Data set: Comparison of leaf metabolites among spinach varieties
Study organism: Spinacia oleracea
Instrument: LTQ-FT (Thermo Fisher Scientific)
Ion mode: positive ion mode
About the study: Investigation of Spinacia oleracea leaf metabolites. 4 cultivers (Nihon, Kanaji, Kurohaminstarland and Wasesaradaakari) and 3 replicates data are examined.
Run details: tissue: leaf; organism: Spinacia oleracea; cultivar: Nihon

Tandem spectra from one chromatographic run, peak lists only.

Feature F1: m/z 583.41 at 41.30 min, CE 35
565.43 → 134
491.32 → 999
477.38 → 33
425.31 → 89
399.30 → 75
385.32 → 49
377.30 → 51
375.23 → 32
364.26 → 33
221.18 → 145
207.16 → 35

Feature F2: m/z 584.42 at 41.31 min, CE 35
566.33 → 204
565.33 → 193
492.38 → 999
491.30 → 536
477.30 → 51
426.44 → 112
425.34 → 83
400.28 → 49
399.28 → 59
377.26 → 90
222.19 → 62
221.18 → 136
209.20 → 56
207.31 → 46

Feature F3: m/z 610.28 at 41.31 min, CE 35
578.22 → 375
577.24 → 80
449.18 → 999
448.19 → 753
437.28 → 90
436.38 → 108
398.21 → 966
397.17 → 659
368.20 → 95
366.21 → 132
365.15 → 94
236.18 → 97
196.18 → 60
195.11 → 182

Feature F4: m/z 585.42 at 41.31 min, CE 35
567.39 → 314
566.31 → 138
549.45 → 53
493.34 → 999
492.50 → 607
491.44 → 125
479.37 → 73
427.46 → 98
426.54 → 111
378.29 → 44
365.35 → 52
234.99 → 52
222.36 → 154
221.47 → 88

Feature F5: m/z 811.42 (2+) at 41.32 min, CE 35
1222.54 → 83
1221.64 → 47
1165.51 → 134
1164.52 → 108
1066.55 → 66
793.65 → 83
788.52 → 182
737.53 → 205
736.80 → 999
728.03 → 67
722.82 → 142
681.05 → 168
680.19 → 482
666.54 → 93

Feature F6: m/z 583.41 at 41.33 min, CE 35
565.46 → 148
491.28 → 999
477.24 → 62
425.28 → 88
399.33 → 65
385.36 → 41
377.35 → 45
364.24 → 32
221.14 → 136
209.23 → 39

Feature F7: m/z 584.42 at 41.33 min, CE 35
566.38 → 171
565.56 → 46
510.26 → 38
492.28 → 999
491.24 → 271
478.49 → 38
426.36 → 88
425.38 → 38
400.31 → 47
399.32 → 34
386.35 → 47
377.33 → 44
222.19 → 71
221.22 → 106

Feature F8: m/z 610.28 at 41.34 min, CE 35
578.28 → 345
449.22 → 942
448.27 → 612
437.21 → 125
436.22 → 81
398.24 → 999
397.21 → 535
369.23 → 76
368.17 → 58
366.31 → 154
365.25 → 64
236.14 → 84
195.22 → 149
174.18 → 56

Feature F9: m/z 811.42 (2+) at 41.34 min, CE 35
1222.53 → 81
1165.50 → 193
1164.47 → 76
1066.47 → 70
793.99 → 79
788.46 → 200
736.99 → 999
736.38 → 182
727.95 → 67
723.55 → 73
722.79 → 117
681.01 → 140
680.20 → 540
666.36 → 151

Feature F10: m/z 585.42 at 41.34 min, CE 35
567.45 → 224
566.34 → 158
493.41 → 999
492.36 → 490
491.40 → 75
479.34 → 52
427.39 → 70
426.27 → 86
387.41 → 59
378.21 → 48
377.42 → 59
223.27 → 66
222.30 → 78
221.19 → 140

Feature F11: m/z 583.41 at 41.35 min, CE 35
565.41 → 170
547.34 → 33
491.30 → 999
477.33 → 49
425.29 → 116
399.34 → 65
385.24 → 52
377.25 → 54
364.31 → 36
221.21 → 129
209.25 → 48

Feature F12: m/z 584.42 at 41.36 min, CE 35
566.41 → 158
565.47 → 93
492.31 → 999
491.30 → 348
478.32 → 42
426.31 → 73
425.36 → 58
400.38 → 65
399.22 → 41
378.29 → 37
376.51 → 37
222.24 → 64
221.12 → 150
209.21 → 40

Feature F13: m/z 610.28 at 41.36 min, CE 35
578.22 → 333
577.34 → 128
449.18 → 999
448.19 → 863
437.26 → 105
436.25 → 139
398.24 → 981
397.21 → 787
369.29 → 112
368.17 → 91
366.29 → 118
365.22 → 97
236.20 → 84
195.11 → 209

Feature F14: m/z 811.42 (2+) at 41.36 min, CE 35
1222.62 → 95
1165.53 → 231
1164.47 → 67
1066.54 → 76
1065.54 → 58
793.58 → 95
788.49 → 264
737.46 → 357
736.78 → 999
728.03 → 73
722.98 → 165
680.97 → 162
680.18 → 584
666.36 → 123

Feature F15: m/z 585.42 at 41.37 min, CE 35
567.33 → 476
566.32 → 236
493.32 → 999
492.38 → 513
491.43 → 104
479.34 → 70
478.32 → 65
427.30 → 91
426.33 → 96
378.30 → 66
377.28 → 77
222.30 → 98
221.35 → 165
209.27 → 73

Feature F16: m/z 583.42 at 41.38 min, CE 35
565.40 → 147
491.31 → 999
477.44 → 44
425.29 → 125
399.33 → 54
385.25 → 39
377.33 → 50
221.21 → 130
209.33 → 39

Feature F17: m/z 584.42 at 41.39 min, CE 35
566.45 → 168
565.44 → 90
492.32 → 999
491.31 → 358
478.25 → 53
426.45 → 81
425.22 → 48
400.28 → 56
386.40 → 62
377.35 → 36
275.09 → 43
222.16 → 43
221.10 → 142
207.20 → 41

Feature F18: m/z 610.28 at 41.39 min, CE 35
578.29 → 375
449.22 → 925
448.25 → 551
437.14 → 153
436.11 → 116
398.23 → 999
397.19 → 553
369.31 → 102
368.24 → 67
366.31 → 88
365.19 → 120
236.20 → 71
196.21 → 70
195.14 → 181

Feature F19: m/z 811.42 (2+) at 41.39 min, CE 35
1222.52 → 94
1166.49 → 53
1165.45 → 202
1164.49 → 95
1066.49 → 85
793.57 → 101
788.42 → 229
737.47 → 357
736.75 → 999
722.93 → 161
680.96 → 125
680.22 → 514
666.88 → 82
666.19 → 128

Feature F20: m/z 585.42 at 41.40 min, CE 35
567.35 → 367
566.39 → 206
493.36 → 999
492.33 → 547
479.29 → 56
427.44 → 83
426.25 → 93
387.31 → 69
386.21 → 69
378.33 → 106
377.34 → 55
223.32 → 56
222.19 → 91
221.17 → 117

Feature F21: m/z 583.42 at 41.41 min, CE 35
565.38 → 147
491.33 → 999
477.33 → 40
425.31 → 99
399.31 → 74
385.35 → 57
377.23 → 34
357.29 → 31
287.29 → 37
275.23 → 30
247.20 → 31
221.21 → 130
209.20 → 32
203.31 → 32

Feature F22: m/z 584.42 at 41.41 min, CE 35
566.42 → 229
565.42 → 108
492.42 → 999
491.27 → 401
478.37 → 45
426.25 → 77
425.17 → 75
399.32 → 48
378.26 → 47
261.35 → 40
247.28 → 53
222.16 → 74
221.11 → 134
207.17 → 45

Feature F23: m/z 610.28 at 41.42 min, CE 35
592.47 → 51
578.23 → 310
577.30 → 57
449.20 → 999
448.22 → 620
437.19 → 121
436.18 → 103
398.24 → 883
397.24 → 599
369.33 → 103
366.24 → 145
365.14 → 63
236.15 → 76
195.09 → 174

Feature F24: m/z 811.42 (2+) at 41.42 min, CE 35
1222.52 → 57
1166.62 → 43
1165.51 → 150
1164.57 → 87
1066.55 → 80
793.66 → 100
788.51 → 203
737.88 → 55
736.92 → 999
728.54 → 44
723.43 → 46
722.70 → 111
680.35 → 499
666.26 → 164

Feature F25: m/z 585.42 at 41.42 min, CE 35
567.45 → 310
566.45 → 62
493.36 → 999
492.51 → 565
491.44 → 116
479.48 → 69
478.58 → 67
427.34 → 76
426.27 → 62
401.32 → 98
400.38 → 62
249.05 → 55
222.32 → 83
221.18 → 131

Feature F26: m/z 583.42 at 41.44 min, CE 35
565.37 → 216
491.26 → 999
477.37 → 52
425.40 → 154
399.37 → 86
385.23 → 55
377.11 → 37
364.17 → 40
273.27 → 32
221.23 → 137
207.20 → 37

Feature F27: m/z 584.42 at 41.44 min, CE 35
566.44 → 284
565.36 → 260
492.33 → 999
491.33 → 537
478.36 → 57
477.29 → 70
426.23 → 88
425.25 → 130
385.26 → 52
378.21 → 83
377.25 → 100
221.18 → 189
209.26 → 50
207.13 → 54

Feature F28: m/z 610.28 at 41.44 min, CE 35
578.29 → 338
577.21 → 72
449.28 → 999
448.19 → 637
437.21 → 113
436.02 → 116
398.23 → 949
397.22 → 627
369.22 → 99
366.20 → 113
365.18 → 86
236.20 → 73
196.22 → 68
195.10 → 165

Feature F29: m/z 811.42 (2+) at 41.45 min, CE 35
1222.62 → 57
1221.84 → 47
1165.55 → 165
1164.53 → 74
1066.55 → 59
793.77 → 73
788.49 → 184
737.91 → 44
736.94 → 999
723.48 → 55
722.79 → 99
680.84 → 99
680.17 → 392
666.30 → 99

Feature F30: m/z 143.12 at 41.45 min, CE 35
131.58 → 35
125.15 → 999
122.56 → 136
115.14 → 37
102.13 → 39
97.22 → 35

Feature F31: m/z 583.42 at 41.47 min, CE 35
565.41 → 123
491.36 → 999
477.36 → 55
425.24 → 92
399.23 → 42
385.29 → 51
377.21 → 64
221.15 → 125
209.24 → 37
207.26 → 44

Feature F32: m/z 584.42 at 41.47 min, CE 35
566.38 → 298
565.38 → 211
492.34 → 999
491.30 → 618
478.33 → 71
477.35 → 68
426.36 → 92
425.34 → 107
400.26 → 59
399.19 → 68
378.31 → 61
377.28 → 95
222.19 → 84
221.13 → 205

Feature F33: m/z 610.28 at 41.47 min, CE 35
578.32 → 351
577.32 → 98
449.18 → 990
448.20 → 740
437.27 → 123
436.17 → 102
398.22 → 999
397.24 → 664
369.18 → 94
368.23 → 82
366.25 → 131
365.27 → 91
236.21 → 83
195.19 → 176

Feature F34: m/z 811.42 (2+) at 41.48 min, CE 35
1222.55 → 89
1166.49 → 57
1165.51 → 161
1164.67 → 117
1066.49 → 80
793.98 → 66
788.47 → 223
737.14 → 999
736.45 → 222
728.05 → 73
722.97 → 155
680.64 → 430
679.97 → 240
666.15 → 155

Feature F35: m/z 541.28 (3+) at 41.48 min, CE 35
736.50 → 999
679.97 → 50
525.50 → 50
509.71 → 92
497.85 → 45
491.30 → 140
340.41 → 32

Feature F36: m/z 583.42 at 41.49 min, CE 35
565.45 → 145
491.29 → 999
477.20 → 56
425.37 → 111
399.26 → 59
385.42 → 32
377.18 → 41
247.22 → 33
221.23 → 107
209.35 → 37

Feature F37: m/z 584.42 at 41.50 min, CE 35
566.34 → 260
565.33 → 142
492.43 → 999
491.36 → 441
478.31 → 45
426.32 → 66
425.30 → 69
399.52 → 54
378.13 → 61
377.26 → 59
222.25 → 57
221.18 → 156
209.26 → 40
207.32 → 49

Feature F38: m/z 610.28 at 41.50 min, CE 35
578.21 → 339
577.17 → 57
449.19 → 999
448.24 → 862
437.22 → 110
436.23 → 151
398.29 → 959
397.25 → 671
369.28 → 110
368.22 → 110
366.28 → 151
365.20 → 86
236.22 → 78
195.13 → 178

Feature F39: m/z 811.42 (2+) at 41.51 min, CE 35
1222.57 → 70
1166.57 → 54
1165.50 → 134
1164.48 → 60
1066.48 → 66
1065.53 → 39
788.50 → 172
738.01 → 37
736.88 → 999
722.82 → 129
680.47 → 383
679.84 → 84
666.93 → 48
666.16 → 94

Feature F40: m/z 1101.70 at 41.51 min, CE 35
1084.65 → 533
1044.39 → 379
989.56 → 96
971.75 → 74
892.59 → 95
666.35 → 999
665.33 → 903
648.28 → 293
647.28 → 224
608.27 → 82
607.21 → 65
504.31 → 79
486.22 → 193
485.24 → 124

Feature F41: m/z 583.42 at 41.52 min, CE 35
565.47 → 173
491.30 → 999
477.23 → 65
425.38 → 80
399.37 → 60
385.31 → 54
377.39 → 48
221.21 → 105
209.27 → 33

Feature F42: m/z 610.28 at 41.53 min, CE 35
578.32 → 403
577.50 → 69
449.30 → 999
448.25 → 598
437.18 → 112
398.22 → 994
397.16 → 478
369.16 → 74
368.23 → 130
366.29 → 166
237.19 → 72
236.26 → 68
196.20 → 70
195.10 → 164

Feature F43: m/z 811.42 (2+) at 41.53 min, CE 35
1222.56 → 84
1166.51 → 56
1165.50 → 196
1164.49 → 111
1066.39 → 83
1065.41 → 52
793.63 → 145
788.47 → 280
737.42 → 356
736.69 → 999
722.78 → 180
680.51 → 658
679.77 → 117
666.40 → 202

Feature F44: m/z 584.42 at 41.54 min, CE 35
566.47 → 320
565.39 → 194
492.31 → 999
491.34 → 394
477.28 → 60
426.32 → 76
400.29 → 74
386.33 → 51
377.28 → 80
365.29 → 59
247.24 → 52
222.33 → 69
221.26 → 128
209.25 → 60

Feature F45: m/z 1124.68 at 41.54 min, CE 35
1106.62 → 286
1096.61 → 43
1066.52 → 999
995.59 → 69

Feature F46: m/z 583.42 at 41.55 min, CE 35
565.40 → 183
491.33 → 999
477.27 → 47
425.29 → 106
399.36 → 91
385.32 → 69
377.28 → 65
375.34 → 31
265.31 → 31
221.12 → 130
209.20 → 49
207.20 → 31
203.22 → 35

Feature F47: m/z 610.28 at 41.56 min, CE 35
578.22 → 306
577.35 → 95
449.13 → 957
448.16 → 762
437.14 → 105
436.17 → 95
398.17 → 999
397.22 → 683
369.13 → 79
368.23 → 84
366.19 → 92
365.26 → 93
236.19 → 67
195.16 → 166

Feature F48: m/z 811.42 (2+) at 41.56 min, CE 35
1222.55 → 108
1166.57 → 62
1165.52 → 216
1164.48 → 93
1066.47 → 95
793.63 → 105
788.41 → 250
737.44 → 329
736.76 → 999
723.00 → 198
680.89 → 184
680.18 → 507
666.85 → 70
666.13 → 134

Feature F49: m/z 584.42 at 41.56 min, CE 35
566.46 → 300
565.44 → 104
492.38 → 999
491.27 → 314
478.35 → 77
426.36 → 80
425.07 → 65
400.33 → 39
390.26 → 40
378.25 → 44
377.41 → 41
376.47 → 39
222.08 → 73
221.23 → 129

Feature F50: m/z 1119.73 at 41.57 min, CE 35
881.46 → 377
802.87 → 999

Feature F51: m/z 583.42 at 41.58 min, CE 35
565.36 → 173
547.44 → 35
491.28 → 999
477.36 → 36
425.39 → 119
399.36 → 64
385.26 → 51
377.27 → 60
221.22 → 124
209.06 → 55

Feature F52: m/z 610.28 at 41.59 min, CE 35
578.28 → 315
577.24 → 89
449.23 → 999
448.23 → 790
437.19 → 123
436.19 → 120
398.26 → 913
397.25 → 675
369.17 → 98
368.27 → 93
366.26 → 150
365.25 → 123
236.19 → 82
195.10 → 200

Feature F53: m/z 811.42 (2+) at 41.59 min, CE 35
1222.59 → 55
1165.55 → 142
1164.50 → 66
1066.54 → 38
1065.48 → 40
793.95 → 63
788.52 → 159
736.91 → 999
728.02 → 50
723.45 → 45
722.71 → 98
681.03 → 99
680.21 → 369
666.20 → 97

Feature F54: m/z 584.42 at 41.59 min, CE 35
566.35 → 238
565.35 → 174
492.36 → 999
491.36 → 391
478.34 → 65
477.21 → 50
426.42 → 98
425.32 → 63
399.31 → 44
377.28 → 52
222.15 → 56
221.15 → 110
209.33 → 44
207.35 → 57

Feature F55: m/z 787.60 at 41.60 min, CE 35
770.69 → 398
769.75 → 759
768.79 → 716
723.74 → 373
644.58 → 401
596.36 → 560
561.34 → 331
523.64 → 999
508.19 → 464
505.20 → 869
504.40 → 835
503.63 → 333
502.41 → 591
479.59 → 309

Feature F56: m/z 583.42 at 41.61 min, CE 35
565.48 → 158
547.46 → 35
491.37 → 999
477.41 → 71
425.35 → 97
399.32 → 67
390.30 → 31
385.26 → 63
377.25 → 62
221.25 → 110
209.33 → 40

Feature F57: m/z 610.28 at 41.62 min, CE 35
578.28 → 299
577.37 → 62
449.22 → 910
448.23 → 630
437.13 → 123
436.22 → 81
398.23 → 999
397.25 → 642
369.27 → 104
368.24 → 71
366.21 → 115
365.21 → 79
236.22 → 58
195.11 → 134

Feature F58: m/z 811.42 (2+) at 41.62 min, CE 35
1222.54 → 85
1165.53 → 213
1164.53 → 85
1066.44 → 84
793.62 → 108
789.01 → 67
788.30 → 139
737.49 → 429
736.73 → 999
728.06 → 59
722.97 → 181
680.98 → 154
680.25 → 496
666.30 → 164

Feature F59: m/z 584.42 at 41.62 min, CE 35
566.45 → 258
565.41 → 44
548.44 → 42
510.45 → 41
492.37 → 999
491.39 → 337
478.42 → 64
426.38 → 65
425.37 → 50
400.43 → 67
386.29 → 56
378.31 → 43
222.20 → 53
221.12 → 155

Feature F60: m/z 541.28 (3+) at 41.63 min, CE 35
736.51 → 999
679.93 → 64
525.64 → 52
509.63 → 81
497.74 → 43
491.31 → 117
